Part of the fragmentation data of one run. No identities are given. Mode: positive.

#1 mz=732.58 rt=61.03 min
Abundant (over 50%): 184.0729 | Less abundant (15 to 50%): 339.2885, 340.2917, 341.2949, 367.3200, 368.3232, 369.3260 | Low abundance (up to 15%): 365.2640, 393.2951, 591.5705

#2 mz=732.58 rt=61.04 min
Abundant (over 50%): 364.3297, 365.3322, 393.3525, 591.6606, 714.7057 | Less abundant (15 to 50%): 184.1352, 366.3364, 368.3709, 392.4004, 394.3429

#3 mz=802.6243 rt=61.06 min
Abundant (over 50%): 184.0338, 759.6351 | Low abundance (up to 15%): 185.0654, 414.3278, 661.7653, 679.6808

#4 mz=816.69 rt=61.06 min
Abundant (over 50%): 184.0730 | Less abundant (15 to 50%): 185.0765, 186.0772 | Low abundance (up to 15%): 124.9995

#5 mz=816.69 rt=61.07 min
Abundant (over 50%): 184.0258 | Less abundant (15 to 50%): 185.0258, 186.0305, 798.6812 | Low abundance (up to 15%): 631.5933

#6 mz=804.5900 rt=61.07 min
Abundant (over 50%): 184.0730 | Less abundant (15 to 50%): 185.0766, 385.2730, 761.5394 | Low abundance (up to 15%): 164.0078, 186.0773, 420.3227, 641.5834, 663.5622, 760.5315

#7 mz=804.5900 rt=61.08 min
Abundant (over 50%): 420.3011 | Less abundant (15 to 50%): 385.2812, 786.5859 | Low abundance (up to 15%): 184.0869, 619.5803, 663.5822, 760.5804, 761.5858

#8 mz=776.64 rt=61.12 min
Abundant (over 50%): 184.0622, 652.6542 | Less abundant (15 to 50%): 185.0363 | Low abundance (up to 15%): 186.0409, 733.5788

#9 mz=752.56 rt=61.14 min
Abundant (over 50%): 120.9657, 184.0728, 186.0772 | Less abundant (15 to 50%): 95.0849, 121.1007, 164.0078, 185.0763, 279.2676, 294.3147 | Low abundance (up to 15%): 307.2986

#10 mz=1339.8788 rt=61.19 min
Abundant (over 50%): 774.8424, 1118.7760, 1321.9705 | Less abundant (15 to 50%): 632.7568, 650.6664, 956.7489, 1136.8475, 1177.6788 | Low abundance (up to 15%): 392.1665, 523.8159

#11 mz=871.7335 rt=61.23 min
Abundant (over 50%): 686.6191, 812.6154 | Less abundant (15 to 50%): 813.6907 | Low abundance (up to 15%): 685.6536, 688.6860, 689.5964, 811.6721, 853.9442

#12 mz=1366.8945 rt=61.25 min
Abundant (over 50%): 801.1255, 1002.0721 | Less abundant (15 to 50%): 799.9801, 814.8439, 873.2783, 1000.7981, 1163.0029, 1263.2939, 1349.0522, 1349.8146

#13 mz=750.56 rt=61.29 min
Abundant (over 50%): 184.0573 | Less abundant (15 to 50%): 185.1010, 626.6232 | Low abundance (up to 15%): 186.0551, 364.2840, 390.2515

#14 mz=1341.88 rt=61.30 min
Abundant (over 50%): 748.7828, 774.6903, 874.7322, 1120.8688, 1324.0344 | Less abundant (15 to 50%): 746.7285, 775.6473, 776.7036, 958.7979, 1178.8220

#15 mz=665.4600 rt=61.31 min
Abundant (over 50%): 609.4966 | Less abundant (15 to 50%): 608.6769 | Low abundance (up to 15%): 309.3207, 311.3529, 552.4443, 553.4206

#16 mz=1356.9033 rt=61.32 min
Abundant (over 50%): 760.6784, 773.7719, 789.8084, 813.7349, 871.8067, 1340.2343 | Less abundant (15 to 50%): 772.7288, 1184.9692, 1202.7133, 1278.1954

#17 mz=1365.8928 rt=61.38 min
Abundant (over 50%): 184.0730, 624.8908, 999.7120 | Less abundant (15 to 50%): 219.8528, 361.0641, 697.6774, 737.9291, 807.2446, 840.3635, 850.4264

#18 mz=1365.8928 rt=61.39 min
Abundant (over 50%): 1365.8844 | Low abundance (up to 15%): 800.6896, 813.8423, 814.8109, 998.7947, 999.7986, 1000.8693, 1161.9528, 1162.8578, 1347.8503

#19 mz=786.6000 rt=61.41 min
Abundant (over 50%): 645.6671 | Less abundant (15 to 50%): 184.0929, 309.3228, 310.3059

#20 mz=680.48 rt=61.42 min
Abundant (over 50%): 311.2931 | Less abundant (15 to 50%): 568.3058, 624.3694 | Low abundance (up to 15%): 158.8043, 184.0736, 291.2213, 356.3894, 358.1037, 512.2418, 567.3064

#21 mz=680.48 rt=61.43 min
Abundant (over 50%): 624.4359, 662.5544, 663.5953 | Less abundant (15 to 50%): 311.2814, 568.3018, 623.5693, 645.6686 | Low abundance (up to 15%): 426.4446, 617.8614, 622.6689

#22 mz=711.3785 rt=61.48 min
Abundant (over 50%): 337.3338, 694.1857 | Less abundant (15 to 50%): 319.3281, 340.0109 | Low abundance (up to 15%): 587.6332, 655.5717, 692.8835

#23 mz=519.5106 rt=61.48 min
Abundant (over 50%): 95.0851, 109.1008, 123.1166, 137.1322, 151.1479, 183.1376 | Less abundant (15 to 50%): 97.1007, 111.1165, 165.1635, 501.5019

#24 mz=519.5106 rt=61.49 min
Abundant (over 50%): 501.5073 | Less abundant (15 to 50%): 323.2880, 337.3058, 351.3219, 365.3459, 379.3711, 393.3400, 435.4175 | Low abundance (up to 15%): 407.4524, 421.3996

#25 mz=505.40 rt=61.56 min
Abundant (over 50%): 487.5038 | Low abundance (up to 15%): 109.1496, 137.0245, 151.1460, 179.1889, 193.1891, 447.4532, 469.5000, 486.4906, 488.4489

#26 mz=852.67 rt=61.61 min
Abundant (over 50%): 184.0318 | Less abundant (15 to 50%): 185.0266, 793.5972 | Low abundance (up to 15%): 186.0094, 711.6370, 792.7559

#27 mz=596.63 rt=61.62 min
Abundant (over 50%): 596.6321 | Low abundance (up to 15%): 578.6241

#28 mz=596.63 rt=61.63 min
Abundant (over 50%): 578.6680 | Less abundant (15 to 50%): 579.6385 | Low abundance (up to 15%): 550.6620, 560.6658

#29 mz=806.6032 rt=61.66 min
Abundant (over 50%): 361.2728 | Less abundant (15 to 50%): 91.0537, 95.0850, 119.0852, 133.1008, 203.1790, 348.3618, 387.2884, 415.3196, 446.3382

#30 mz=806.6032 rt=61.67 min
Abundant (over 50%): 446.3587 | Less abundant (15 to 50%): 361.2919, 392.3310, 788.6702 | Low abundance (up to 15%): 415.3602, 420.3441, 665.6461

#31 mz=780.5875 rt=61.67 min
Abundant (over 50%): 420.3142 | Less abundant (15 to 50%): 361.2813, 392.2598, 762.5987 | Low abundance (up to 15%): 389.3275, 639.5580

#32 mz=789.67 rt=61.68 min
Abundant (over 50%): 184.0432 | Less abundant (15 to 50%): 185.0680 | Low abundance (up to 15%): 186.1078, 604.6836, 771.7616

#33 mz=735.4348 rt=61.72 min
Abundant (over 50%): 379.4112 | Less abundant (15 to 50%): 184.0706, 322.0612, 361.3879, 718.3298 | Low abundance (up to 15%): 716.9265

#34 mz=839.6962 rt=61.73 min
Abundant (over 50%): 184.0755 | Less abundant (15 to 50%): 469.5668, 654.6664, 780.6675, 821.7930 | Low abundance (up to 15%): 656.6549, 779.6873

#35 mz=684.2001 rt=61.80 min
Abundant (over 50%): 341.0167, 355.0692, 359.0275 | Less abundant (15 to 50%): 149.0444, 221.0838, 225.0425, 281.0504, 285.0089, 400.9834, 429.0873

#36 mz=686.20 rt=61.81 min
Abundant (over 50%): 149.0446, 221.0839, 341.0167, 343.0148, 355.0693, 357.0670, 359.0275, 361.0252, 431.0862 | Less abundant (15 to 50%): 342.0174

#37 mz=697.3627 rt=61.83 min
Abundant (over 50%): 323.3282, 680.1390 | Less abundant (15 to 50%): 305.3255, 340.0967, 641.5005 | Low abundance (up to 15%): 311.3466, 566.6780, 678.6835

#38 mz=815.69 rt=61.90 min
Abundant (over 50%): 184.1029 | Less abundant (15 to 50%): 185.0863, 630.7441, 797.7876 | Low abundance (up to 15%): 186.0791

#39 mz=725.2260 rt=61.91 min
Abundant (over 50%): 364.2166, 365.2483, 707.6119 | Less abundant (15 to 50%): 361.3262, 362.3484, 578.5881, 669.6663, 706.5856, 708.5814 | Low abundance (up to 15%): 627.5879

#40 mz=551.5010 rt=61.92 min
Abundant (over 50%): 239.1932, 495.2677 | Less abundant (15 to 50%): 534.5491 | Low abundance (up to 15%): 123.0736, 137.0675, 151.1373, 211.1320, 221.2276, 267.3050, 533.5109

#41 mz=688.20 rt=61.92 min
Abundant (over 50%): 149.0445, 283.2625, 343.0145, 361.0251 | Less abundant (15 to 50%): 221.0842, 223.0798, 225.0431, 311.2934, 344.0142, 345.0135

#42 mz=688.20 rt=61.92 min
Abundant (over 50%): 431.1066, 432.1002, 433.0943 | Less abundant (15 to 50%): 255.2323, 283.2827, 311.3615, 357.0968, 430.1224, 671.6348 | Low abundance (up to 15%): 429.1051

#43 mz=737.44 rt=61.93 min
Abundant (over 50%): 379.3902, 720.3613 | Less abundant (15 to 50%): 321.9739, 324.1004, 361.4456, 380.3508, 381.4108 | Low abundance (up to 15%): 322.9978, 613.5046, 718.9496

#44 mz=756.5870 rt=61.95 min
Abundant (over 50%): 364.2694, 392.2936 | Less abundant (15 to 50%): 365.3034, 390.2809, 393.2985, 738.6047 | Low abundance (up to 15%): 367.3057, 444.3071, 446.2963, 615.5375

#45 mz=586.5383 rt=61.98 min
Abundant (over 50%): 313.3285, 469.6663, 551.5818, 568.5547, 569.6164 | Less abundant (15 to 50%): 264.3299, 523.7391 | Low abundance (up to 15%): 285.3292, 408.4600, 530.5869

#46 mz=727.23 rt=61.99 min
Abundant (over 50%): 475.2303, 709.8120 | Less abundant (15 to 50%): 280.8399, 364.3757, 388.3376, 419.3832, 586.5685, 615.3989, 669.7092, 708.7331

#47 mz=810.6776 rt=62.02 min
Abundant (over 50%): 792.6945 | Less abundant (15 to 50%): 184.0410, 630.7405, 669.6417, 750.6257, 751.5955 | Low abundance (up to 15%): 648.6359, 668.6683

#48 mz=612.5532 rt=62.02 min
Abundant (over 50%): 264.2679, 412.4140, 440.4451, 454.4604, 594.6182 | Less abundant (15 to 50%): 283.2625, 384.3829, 482.4919, 552.5697, 566.5858

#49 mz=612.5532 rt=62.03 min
Abundant (over 50%): 313.2577, 339.3264, 577.5856, 594.7028, 595.5659 | Less abundant (15 to 50%): 264.2682, 412.4277, 440.4465 | Low abundance (up to 15%): 283.2723, 593.8947

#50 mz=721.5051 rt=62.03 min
Abundant (over 50%): 184.0729 | Less abundant (15 to 50%): 365.3404, 366.3439 | Low abundance (up to 15%): 185.0765

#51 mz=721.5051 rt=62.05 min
Abundant (over 50%): 184.0112, 365.3162, 366.3317 | Less abundant (15 to 50%): 592.4972, 704.5687 | Low abundance (up to 15%): 336.0858, 580.5345, 591.4298, 702.6936, 703.6634

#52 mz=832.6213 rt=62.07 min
Abundant (over 50%): 446.3911, 472.4023 | Less abundant (15 to 50%): 387.3173, 814.7418 | Low abundance (up to 15%): 361.3112, 418.3663, 691.7668

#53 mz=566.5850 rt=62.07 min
Abundant (over 50%): 267.2675, 566.5852 | Low abundance (up to 15%): 95.0850, 109.1008, 296.3304, 300.3253, 310.3095, 537.5784, 548.5751

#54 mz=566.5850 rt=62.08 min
Abundant (over 50%): 267.3117 | Less abundant (15 to 50%): 548.7074 | Low abundance (up to 15%): 268.3274, 282.3279, 549.6428

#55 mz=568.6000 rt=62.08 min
Abundant (over 50%): 568.6004 | Less abundant (15 to 50%): 300.3255 | Low abundance (up to 15%): 97.1007, 267.2677, 268.2713, 296.3307, 550.5913

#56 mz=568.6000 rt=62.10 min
Abundant (over 50%): 300.3740 | Low abundance (up to 15%): 267.3076, 268.3125, 301.3524, 549.6605, 550.6443

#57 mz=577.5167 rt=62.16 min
Abundant (over 50%): 577.5170 | Less abundant (15 to 50%): 95.0850, 97.1007, 109.1008, 123.1165, 265.2521 | Low abundance (up to 15%): 111.1165, 121.1008, 135.1166, 239.2365

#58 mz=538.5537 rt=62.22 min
Abundant (over 50%): 239.2364, 267.2673 | Less abundant (15 to 50%): 520.5430 | Low abundance (up to 15%): 95.0848, 109.1010, 123.1164, 254.2828, 272.2955, 282.3144, 300.3260

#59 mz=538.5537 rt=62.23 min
Abundant (over 50%): 503.5903 | Less abundant (15 to 50%): 520.7058, 521.5798 | Low abundance (up to 15%): 123.0999, 167.1335, 239.2665, 267.2961, 464.5547, 485.5455, 502.9644

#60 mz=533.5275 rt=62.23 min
Abundant (over 50%): 95.0850, 109.1008, 113.0593, 123.1165, 137.1321, 151.1478, 533.5216 | Less abundant (15 to 50%): 123.0801, 137.0957, 155.1063

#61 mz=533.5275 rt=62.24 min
Abundant (over 50%): 515.5871 | Less abundant (15 to 50%): 267.2466, 281.2763, 295.2981, 323.3235, 337.3075, 351.3600, 365.4455, 393.3563, 407.4036

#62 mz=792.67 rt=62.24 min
Abundant (over 50%): 264.2678 | Low abundance (up to 15%): 184.0730, 252.2682, 265.2712, 282.2786

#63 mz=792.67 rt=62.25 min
Abundant (over 50%): 612.6299 | Less abundant (15 to 50%): 264.2842, 630.6455 | Low abundance (up to 15%): 184.0906, 600.6387, 607.6335, 614.6411

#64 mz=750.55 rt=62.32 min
Abundant (over 50%): 184.0771 | Less abundant (15 to 50%): 185.0578, 364.2899, 390.2639, 732.7706 | Low abundance (up to 15%): 361.3038, 387.3907, 451.5175, 609.6664, 626.5970

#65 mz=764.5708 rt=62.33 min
Abundant (over 50%): 467.3730, 491.3960 | Less abundant (15 to 50%): 184.0375, 575.5168, 579.5464, 747.7534 | Low abundance (up to 15%): 185.0563, 493.3763, 729.6634, 746.9180

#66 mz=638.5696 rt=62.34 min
Abundant (over 50%): 283.2626, 310.3096, 311.3154 | Less abundant (15 to 50%): 311.2931, 353.3520, 354.3596, 355.3394, 371.3629, 372.3654 | Low abundance (up to 15%): 424.4136

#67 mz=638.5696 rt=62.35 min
Abundant (over 50%): 339.2996, 620.7247 | Less abundant (15 to 50%): 354.4250, 603.6134, 621.6127 | Low abundance (up to 15%): 283.2830, 311.3101, 353.3933, 619.8054

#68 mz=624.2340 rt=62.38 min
Abundant (over 50%): 221.0840, 225.0426 | Less abundant (15 to 50%): 149.0446, 207.0320, 239.0945, 281.0505, 295.1025, 299.0612 | Low abundance (up to 15%): 147.0653, 369.1210

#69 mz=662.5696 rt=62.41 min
Abundant (over 50%): 341.3481, 645.6432 | Less abundant (15 to 50%): 627.6229 | Low abundance (up to 15%): 287.2612, 361.3145, 644.8394

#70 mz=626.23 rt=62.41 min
Abundant (over 50%): 149.0446, 221.0840, 225.0427 | Less abundant (15 to 50%): 207.0320, 222.0845, 223.0805, 227.0388, 239.0945, 281.0505, 283.2628

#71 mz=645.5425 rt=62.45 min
Abundant (over 50%): 287.2091, 341.3138, 627.5605 | Less abundant (15 to 50%): 269.1982, 361.2858 | Low abundance (up to 15%): 189.1896, 203.1719, 259.2947

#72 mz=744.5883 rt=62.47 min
Abundant (over 50%): 364.2567, 378.2985, 392.2993, 726.6758 | Less abundant (15 to 50%): 353.3294, 367.3368, 381.3476, 406.3067, 432.3332, 603.5825

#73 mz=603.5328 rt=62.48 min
Abundant (over 50%): 265.2579, 584.5810, 585.5977 | Less abundant (15 to 50%): 236.2350, 247.2486, 264.2971, 321.2863, 339.3348, 529.5121 | Low abundance (up to 15%): 252.2746

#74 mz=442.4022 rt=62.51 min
Abundant (over 50%): 338.3948 | Low abundance (up to 15%): 283.3158, 284.3562, 382.3555, 424.4495, 425.4512

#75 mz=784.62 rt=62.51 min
Abundant (over 50%): 184.0731, 392.3233, 393.3266 | Less abundant (15 to 50%): 391.3202, 420.3545, 643.6013 | Low abundance (up to 15%): 95.0851, 394.3000, 419.3513, 421.3578

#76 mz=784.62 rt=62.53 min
Abundant (over 50%): 392.3509, 393.3214, 643.6251 | Less abundant (15 to 50%): 394.2984, 766.6505 | Low abundance (up to 15%): 184.0722, 364.2906, 365.2874, 420.3843, 765.6129

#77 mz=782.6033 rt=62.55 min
Abundant (over 50%): 392.2872 | Less abundant (15 to 50%): 391.4300, 764.6743 | Low abundance (up to 15%): 364.3055, 419.3751, 641.6443

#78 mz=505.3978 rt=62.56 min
Abundant (over 50%): 487.5424 | Low abundance (up to 15%): 109.1501, 123.1203, 125.0735, 165.1749, 193.2000, 253.1721, 469.4779, 486.7209, 488.5977

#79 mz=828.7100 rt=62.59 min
Abundant (over 50%): 184.0746 | Less abundant (15 to 50%): 185.0297, 810.7990 | Low abundance (up to 15%): 687.7180

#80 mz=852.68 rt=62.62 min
Abundant (over 50%): 184.0473 | Less abundant (15 to 50%): 711.7172 | Low abundance (up to 15%): 710.8889, 793.7124, 835.3370

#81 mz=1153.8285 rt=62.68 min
Abundant (over 50%): 1136.1534 | Less abundant (15 to 50%): 309.2986, 498.5927, 546.2089, 614.5819, 768.8546, 846.0964, 1022.0764, 1118.9163, 1144.7325

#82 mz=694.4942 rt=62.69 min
Abundant (over 50%): 309.2770, 311.2932, 323.3305, 356.3882 | Less abundant (15 to 50%): 184.0726, 255.1581, 298.2039, 400.9808, 547.1274, 634.6794

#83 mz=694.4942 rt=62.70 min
Abundant (over 50%): 676.6907, 677.7006 | Less abundant (15 to 50%): 634.7988, 636.7621, 659.7619 | Low abundance (up to 15%): 309.3505, 356.3969, 631.7533, 638.6837, 658.7650

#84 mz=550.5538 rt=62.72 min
Abundant (over 50%): 533.4919 | Less abundant (15 to 50%): 284.2636, 495.2932, 532.5576 | Low abundance (up to 15%): 270.2571, 494.5002, 514.5612, 515.5385

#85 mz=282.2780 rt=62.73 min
Abundant (over 50%): 247.2342, 264.2448 | Less abundant (15 to 50%): 207.1107, 208.2042 | Low abundance (up to 15%): 123.1667, 128.1231, 151.0970, 184.2164, 198.1519, 248.0935

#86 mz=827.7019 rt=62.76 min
Abundant (over 50%): 184.0922 | Less abundant (15 to 50%): 686.6694, 809.7507

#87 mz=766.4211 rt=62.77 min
Abundant (over 50%): 184.0729, 294.3145, 295.3181 | Low abundance (up to 15%): 102.1274, 236.2366, 264.2686, 296.3218, 340.3188, 625.5140, 641.5944

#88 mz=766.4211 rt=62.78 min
Abundant (over 50%): 294.3669, 295.2932, 625.6115 | Less abundant (15 to 50%): 184.0366, 340.3754, 586.6603, 641.6992, 723.5542, 748.7058, 749.5450

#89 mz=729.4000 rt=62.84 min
Abundant (over 50%): 352.3948, 353.4063, 711.8973, 712.5978 | Less abundant (15 to 50%): 343.0364, 351.3560 | Low abundance (up to 15%): 335.3969, 342.1201, 355.4053, 710.6733

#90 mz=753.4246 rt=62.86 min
Abundant (over 50%): 392.3515, 393.3329, 735.7189 | Less abundant (15 to 50%): 364.3589, 365.3784, 390.3689, 612.6403, 696.6907, 697.7014, 734.7971

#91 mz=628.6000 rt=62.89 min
Abundant (over 50%): 262.2523 | Less abundant (15 to 50%): 264.2678, 280.2628 | Low abundance (up to 15%): 250.2527, 610.5906, 628.6010

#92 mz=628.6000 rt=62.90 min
Abundant (over 50%): 262.3275, 610.6324 | Less abundant (15 to 50%): 598.6368 | Low abundance (up to 15%): 264.2896, 280.2827

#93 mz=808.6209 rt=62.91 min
Abundant (over 50%): 392.2715, 417.3718, 418.3069 | Less abundant (15 to 50%): 390.3082, 391.3943, 446.3442, 667.5804, 790.6564 | Low abundance (up to 15%): 363.2954, 419.3356

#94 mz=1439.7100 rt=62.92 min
Abundant (over 50%): 827.7910 | Less abundant (15 to 50%): 637.3666, 826.9146, 828.7046, 853.5491, 855.0284, 883.5813, 1213.1971, 1404.1207, 1422.3853

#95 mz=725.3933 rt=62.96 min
Abundant (over 50%): 351.3792 | Less abundant (15 to 50%): 333.3770, 340.0034, 707.8048, 708.4182

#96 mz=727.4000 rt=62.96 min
Abundant (over 50%): 351.3222, 709.6409, 710.5048 | Less abundant (15 to 50%): 333.3908, 340.0666, 341.0751, 342.0664, 352.3359

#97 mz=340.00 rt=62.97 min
Abundant (over 50%): 130.9911, 276.0421, 340.0041 | Low abundance (up to 15%): 91.0080, 105.0236, 121.0188, 196.9828, 216.9884, 218.9843, 230.0202

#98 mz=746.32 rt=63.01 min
Abundant (over 50%): 184.0560, 605.6616 | Low abundance (up to 15%): 604.7703, 727.8040, 728.7996

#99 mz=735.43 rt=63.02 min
Abundant (over 50%): 184.0410, 321.9839, 379.3452, 718.2470 | Less abundant (15 to 50%): 361.3441 | Low abundance (up to 15%): 185.0773, 716.8474

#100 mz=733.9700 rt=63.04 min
Abundant (over 50%): 184.0728 | Low abundance (up to 15%): 185.0764

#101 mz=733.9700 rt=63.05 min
Abundant (over 50%): 184.0495 | Less abundant (15 to 50%): 715.7422 | Low abundance (up to 15%): 185.0351, 592.6270, 675.7097, 716.6771

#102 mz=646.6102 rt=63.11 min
Abundant (over 50%): 629.5983 | Low abundance (up to 15%): 555.5975, 573.6638, 591.4088, 630.6028

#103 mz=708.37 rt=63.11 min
Abundant (over 50%): 184.0729, 607.3885 | Less abundant (15 to 50%): 185.0763, 339.3252, 495.2643, 551.3272, 663.4520 | Low abundance (up to 15%): 186.0768

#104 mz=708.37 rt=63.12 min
Abundant (over 50%): 663.4094 | Less abundant (15 to 50%): 183.9610, 690.6626, 691.6691 | Low abundance (up to 15%): 339.2831, 351.4294, 650.6776, 652.6348, 673.6707, 689.6940

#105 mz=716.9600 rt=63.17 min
Abundant (over 50%): 698.7380, 699.7252 | Less abundant (15 to 50%): 656.7161, 657.7264, 661.6168 | Low abundance (up to 15%): 184.0932, 340.4080, 575.5576, 609.3317, 658.7379

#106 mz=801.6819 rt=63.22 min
Abundant (over 50%): 184.0477 | Less abundant (15 to 50%): 660.6801, 783.7809

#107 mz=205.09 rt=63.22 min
Abundant (over 50%): 135.1175, 149.1304, 170.0640

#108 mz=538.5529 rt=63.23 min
Abundant (over 50%): 239.2363, 520.5418 | Less abundant (15 to 50%): 267.2673, 282.3152, 283.0486, 298.3099, 300.3237, 464.5152 | Low abundance (up to 15%): 417.0361, 510.5549

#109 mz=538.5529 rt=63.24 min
Abundant (over 50%): 503.5415, 521.4910 | Less abundant (15 to 50%): 520.5853 | Low abundance (up to 15%): 123.0998, 167.0541, 239.2271, 267.2723, 464.5662

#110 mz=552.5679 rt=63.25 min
Abundant (over 50%): 535.5174 | Less abundant (15 to 50%): 496.3065, 534.5850 | Low abundance (up to 15%): 296.2939, 506.5274, 517.5475

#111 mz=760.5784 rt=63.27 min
Abundant (over 50%): 184.0362 | Less abundant (15 to 50%): 283.2353, 311.3014, 742.7095 | Low abundance (up to 15%): 364.2842, 365.2915, 393.2808, 447.3479, 448.3608, 619.6606

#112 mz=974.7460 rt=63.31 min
Abundant (over 50%): 632.6191, 956.8770 | Low abundance (up to 15%): 309.2203, 650.6658, 794.6073

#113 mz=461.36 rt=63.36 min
Abundant (over 50%): 141.1382, 155.1031, 289.1058, 303.0806 | Less abundant (15 to 50%): 85.0892, 99.0848, 307.1411, 321.2985, 443.4495 | Low abundance (up to 15%): 149.0529

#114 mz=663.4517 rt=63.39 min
Abundant (over 50%): 495.2640, 551.3270 | Less abundant (15 to 50%): 607.3891 | Low abundance (up to 15%): 439.2015, 663.4523

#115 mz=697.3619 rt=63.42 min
Abundant (over 50%): 311.2934 | Less abundant (15 to 50%): 309.2779, 310.2814, 312.2970 | Low abundance (up to 15%): 641.5065

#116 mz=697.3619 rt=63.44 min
Abundant (over 50%): 309.2864, 311.3181, 680.5912 | Less abundant (15 to 50%): 310.2873, 312.2994, 323.2852, 641.5419, 678.8029, 679.7229 | Low abundance (up to 15%): 339.9980

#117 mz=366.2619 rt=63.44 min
Abundant (over 50%): 268.2902 | Less abundant (15 to 50%): 109.1011, 188.1075, 197.0587, 266.2839, 320.2965, 321.2980 | Low abundance (up to 15%): 236.0072, 256.9557

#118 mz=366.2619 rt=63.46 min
Abundant (over 50%): 293.3386, 348.3761, 349.3464 | Less abundant (15 to 50%): 322.3218 | Low abundance (up to 15%): 149.1954, 163.1899, 177.2113, 296.3418, 304.9412, 347.7383

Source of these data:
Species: Homo sapiens
MS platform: LTQ Orbitrap Velos
Sample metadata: treatment: icMERS-CoV infection; extract: MPLEx chloroform phase (lipids); method: lipidomics, positive mode, HSS T3 column, LTQ Orbitrap Velos; time: 12 h; material: primary human microvascular endothelial cells
Project: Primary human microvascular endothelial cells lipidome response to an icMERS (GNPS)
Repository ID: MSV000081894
